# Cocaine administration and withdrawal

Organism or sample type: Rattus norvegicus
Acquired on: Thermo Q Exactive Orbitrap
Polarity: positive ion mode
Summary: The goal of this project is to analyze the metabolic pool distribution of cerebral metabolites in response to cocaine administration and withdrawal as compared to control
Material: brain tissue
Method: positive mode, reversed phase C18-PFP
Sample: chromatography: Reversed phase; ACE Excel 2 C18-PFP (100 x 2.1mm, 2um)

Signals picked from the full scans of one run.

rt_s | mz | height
87 | 237.1 | 3.2e4
87 | 236.0 | 3.0e4
87 | 302.0 | 2.6e4
88 | 110.3 | 7.9e4
88 | 186.1 | 7.7e4
88 | 220.1 | 6.4e4
88 | 105.2 | 5.2e4
88 | 205.1 | 4.6e4
88 | 391.0 | 4.0e4
88 | 215.3 | 3.7e4
88 | 204.2 | 3.5e4
88 | 203.1 | 3.3e4
88 | 176.2 | 4.8e4
89 | 138.2 | 7.1e4
89 | 303.0 | 4.0e4
89 | 89.3 | 7.1e4
89 | 417.6 | 4.9e4
89 | 414.5 | 6.9e4
89 | 669.9 | 4.5e4
89 | 667.2 | 3.9e4
89 | 564.5 | 2.8e4
90 | 504.8 | 4.6e4
90 | 299.8 | 8.5e4
90 | 193.1 | 5.4e4
90 | 248.9 | 4.9e4
90 | 723.8 | 2.8e4
91 | 323.0 | 8.3e4
91 | 322.2 | 4.4e4
91 | 375.1 | 6.9e4
91 | 276.0 | 3.7e4
91 | 387.8 | 3.1e4
92 | 257.2 | 9.2e4
92 | 379.9 | 8.6e4
92 | 510.1 | 7.5e4
92 | 438.2 | 3.4e4
92 | 391.1 | 3.1e4
92 | 586.4 | 3.0e4
92 | 397.1 | 2.9e4
92 | 540.3 | 6.8e4
92 | 405.4 | 7.3e4
92 | 146.1 | 5.6e4
93 | 110.2 | 9.2e4
93 | 140.2 | 5.3e4
93 | 123.1 | 3.5e4
93 | 236.1 | 2.8e4
93 | 253.1 | 3.6e4
94 | 271.1 | 7.3e4
94 | 178.2 | 5.8e4
94 | 103.2 | 5.1e4
94 | 364.1 | 4.3e4
94 | 318.2 | 3.9e4
94 | 155.2 | 3.1e4
94 | 310.2 | 7.9e4
94 | 237.2 | 4.8e4
94 | 243.3 | 8.9e4
94 | 189.2 | 4.7e4
95 | 504.5 | 8.8e4
95 | 485.3 | 3.8e4
95 | 190.1 | 3.2e4
95 | 226.2 | 5.5e4
96 | 378.1 | 3.2e4
96 | 221.1 | 3.8e4
97 | 259.1 | 4.9e4
97 | 455.3 | 3.8e4
97 | 389.1 | 2.8e4
97 | 153.1 | 7.2e4
97 | 253.1 | 6.4e4
97 | 268.9 | 5.2e4
97 | 239.1 | 4.8e4
97 | 339.2 | 3.5e4
98 | 456.1 | 5.9e4
98 | 234.1 | 5.0e4
98 | 264.1 | 6.1e4
98 | 311.2 | 3.5e4
99 | 168.3 | 9.5e4
99 | 200.1 | 2.6e4
99 | 144.2 | 6.0e4
99 | 215.1 | 2.8e4
99 | 298.1 | 6.0e4
100 | 218.1 | 4.3e4
100 | 293.1 | 3.2e4
100 | 232.1 | 2.6e4
101 | 348.2 | 7.1e4
101 | 259.0 | 6.5e4
101 | 217.1 | 5.9e4
101 | 404.2 | 2.7e4
102 | 100.2 | 8.2e4
102 | 101.2 | 3.0e4
102 | 366.2 | 1.1e5
102 | 413.1 | 7.3e4
102 | 148.2 | 3.8e4
102 | 150.1 | 9.9e4
103 | 485.4 | 5.7e4
103 | 279.1 | 4.5e4
103 | 411.2 | 3.6e4
103 | 269.2 | 3.5e4
103 | 165.0 | 3.5e4
103 | 417.8 | 3.0e4
103 | 505.6 | 5.2e4
104 | 525.5 | 3.2e4
105 | 249.1 | 8.1e4
105 | 301.0 | 5.9e4
105 | 346.1 | 1.0e5
105 | 216.1 | 8.9e4
105 | 305.6 | 3.4e4
105 | 221.1 | 2.9e4
106 | 195.1 | 9.7e4
106 | 201.1 | 7.2e4
106 | 357.9 | 6.0e4
106 | 184.1 | 4.9e4
106 | 204.1 | 4.1e4
106 | 202.0 | 3.5e4
106 | 228.1 | 2.9e4
106 | 177.1 | 3.1e4
107 | 290.1 | 1.0e5
107 | 127.2 | 4.6e4
107 | 147.1 | 3.8e4
107 | 458.0 | 3.4e4
107 | 129.2 | 3.3e4
107 | 161.2 | 3.2e4
107 | 130.2 | 2.9e4
107 | 237.1 | 2.9e4
107 | 94.3 | 2.8e4
107 | 97.9 | 4.5e4
107 | 80.3 | 3.4e4
107 | 104.2 | 2.9e4
109 | 251.2 | 1.1e5
109 | 257.1 | 1.0e5
109 | 95.5 | 7.8e4
109 | 185.2 | 7.0e4
109 | 279.2 | 5.7e4
109 | 384.9 | 5.6e4
109 | 187.1 | 4.0e4
109 | 171.1 | 3.6e4
109 | 385.5 | 3.5e4
109 | 239.1 | 7.5e4
109 | 218.1 | 7.2e4
110 | 128.3 | 7.4e4
110 | 586.8 | 5.7e4
110 | 341.9 | 5.1e4
110 | 305.0 | 3.9e4
110 | 317.9 | 3.4e4
110 | 235.0 | 3.4e4
110 | 286.7 | 3.2e4
110 | 324.1 | 2.8e4
110 | 346.2 | 1.1e5
110 | 172.4 | 9.7e4
110 | 144.2 | 7.5e4
110 | 233.9 | 5.6e4
110 | 268.1 | 3.8e4
110 | 390.2 | 3.2e4
110 | 83.0 | 3.0e4
110 | 345.1 | 3.1e4
111 | 243.3 | 6.2e4
111 | 336.0 | 4.5e4
111 | 278.7 | 3.9e4
111 | 660.4 | 3.6e4
111 | 225.9 | 9.4e4
111 | 227.1 | 7.0e4
111 | 333.9 | 6.8e4
111 | 336.9 | 5.6e4
111 | 257.7 | 4.5e4
111 | 283.0 | 3.5e4
111 | 309.3 | 3.5e4
111 | 297.0 | 3.5e4
111 | 300.1 | 2.7e4
112 | 265.0 | 5.3e4
112 | 713.4 | 3.9e4
112 | 812.1 | 2.8e4
112 | 714.8 | 2.6e4
112 | 477.7 | 2.6e4
112 | 363.7 | 7.8e4
112 | 362.1 | 7.6e4
112 | 251.2 | 4.7e4
112 | 311.2 | 4.2e4
112 | 264.2 | 3.6e4
112 | 411.8 | 2.8e4
113 | 277.1 | 8.9e4
113 | 525.8 | 4.0e4
113 | 460.1 | 2.7e4
113 | 203.2 | 4.8e4
113 | 221.2 | 5.0e4
113 | 216.2 | 3.6e4
113 | 214.1 | 2.8e4
113 | 331.1 | 2.8e4
114 | 404.1 | 5.9e4
114 | 398.1 | 3.1e4
114 | 405.2 | 3.0e4
114 | 364.5 | 5.9e4
114 | 607.0 | 4.5e4
114 | 160.2 | 4.4e4
114 | 398.2 | 3.5e4
114 | 490.1 | 3.4e4
114 | 512.8 | 3.0e4
114 | 503.8 | 2.7e4
115 | 418.1 | 6.4e4
115 | 478.8 | 3.7e4
115 | 110.2 | 3.4e4
115 | 629.3 | 3.2e4
115 | 352.1 | 9.4e4
